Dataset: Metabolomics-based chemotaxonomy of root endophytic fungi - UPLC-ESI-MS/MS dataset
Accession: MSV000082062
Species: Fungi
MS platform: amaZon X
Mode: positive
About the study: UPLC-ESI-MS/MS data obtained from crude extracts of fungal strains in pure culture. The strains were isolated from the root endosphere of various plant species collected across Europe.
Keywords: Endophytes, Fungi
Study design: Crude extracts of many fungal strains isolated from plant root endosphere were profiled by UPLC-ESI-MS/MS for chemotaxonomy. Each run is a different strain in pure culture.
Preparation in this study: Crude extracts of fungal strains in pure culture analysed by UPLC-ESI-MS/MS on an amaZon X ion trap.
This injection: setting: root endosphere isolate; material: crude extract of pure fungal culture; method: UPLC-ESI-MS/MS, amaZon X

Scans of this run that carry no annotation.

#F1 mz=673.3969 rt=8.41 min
# Strong, over 20%
657.1459 656.1375 655.1619 629.1566 611.1959
# Weak, up to 20%
654.1172 639.2167 638.1490 637.0988 631.2168 630.1991 628.1216 627.1840 619.1652 613.2068 612.1768 594.2040 593.1456

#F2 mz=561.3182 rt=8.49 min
# Strong, over 20%
544.0510 543.0312 525.0118 499.0403 497.0580 481.0702
# Weak, up to 20%
545.0027 526.0384 516.0698 515.0112 500.0362 498.0391 487.0401 482.0551 471.0398 324.9911 272.9692 245.0222

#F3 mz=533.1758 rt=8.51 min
# Strong, over 20%
516.0059 515.0404
# Weak, up to 20%
517.0155 500.0388 498.0580 497.0600 490.0907 489.1190 471.0742 470.0366 469.0438 457.0435 456.0975 454.1152 453.0574 326.9828 219.0217 175.0020

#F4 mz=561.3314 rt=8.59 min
# Strong, over 20%
544.0033 543.0184 525.0229 499.0533 497.0345 481.0514
# Weak, up to 20%
545.0316 525.9827 515.0504 500.0226 498.0451 487.0840 482.0426 475.0886 471.0508 275.0649 272.9982 245.0218

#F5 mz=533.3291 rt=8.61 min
# Strong, over 20%
516.0172 515.0275
# Weak, up to 20%
517.0336 514.1057 498.0989 496.9805 490.0200 489.1007 472.0197 471.0870 470.0629 469.0409 456.0060 454.0536 453.0485 219.0390

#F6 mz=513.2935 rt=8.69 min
# Strong, over 20%
511.2178 495.0117 485.0105 470.0075 469.0311 457.0376
# Weak, up to 20%
499.9879 497.8922 496.9866 495.9898 486.0576 471.0624 467.0568 458.0439 453.0775 441.0542 439.0982 423.1559

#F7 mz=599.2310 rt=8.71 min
# Strong, over 20%
582.0946 581.1036 580.1713 579.3123 563.0669 555.1790
# Weak, up to 20%
597.1746 568.9330 562.1708 557.1678 554.1891 540.0559 425.1233 379.0546 313.0377 283.0857 282.0726 198.9882

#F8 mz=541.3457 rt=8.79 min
# Strong, over 20%
514.0008 513.0066 500.0136 499.0256 485.0414
# Weak, up to 20%
526.8641 525.9719 522.9678 515.0509 501.0178 498.0512 495.0135 490.9828 487.0036 486.0736 480.9826 471.0509 470.0641

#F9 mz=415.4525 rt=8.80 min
# Strong, over 20%
397.1904 294.9572 119.0688
# Weak, up to 20%
398.1805 379.0530 296.0577 281.2093 279.0435 278.0800 277.0187 259.0150 247.0360 151.0485 145.0806 134.0362 133.0554 126.9624 120.1193

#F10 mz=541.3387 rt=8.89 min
# Strong, over 20%
513.9983 513.0322 500.0183 499.0075 485.0215
# Weak, up to 20%
526.9449 525.9412 525.0151 522.9490 515.0528 501.0224 498.0381 495.0018 486.0564 481.0057 471.0601 470.0569 443.0784

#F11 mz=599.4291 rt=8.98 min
# Strong, over 20%
582.9987 581.0959 555.2172
# Weak, up to 20%
581.9816 580.1195 563.1761 556.2329 541.1212 540.1599 537.1221 523.0197 511.2337 483.0533 393.0546 309.1663 307.1158 272.9850 239.1533

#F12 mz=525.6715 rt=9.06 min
# Strong, over 20%
508.2652 507.2663 489.2854
# Weak, up to 20%
509.3271 506.1115 500.0334 499.0333 495.0006 492.0050 491.2924 490.2766 445.3063 343.1886 325.1717
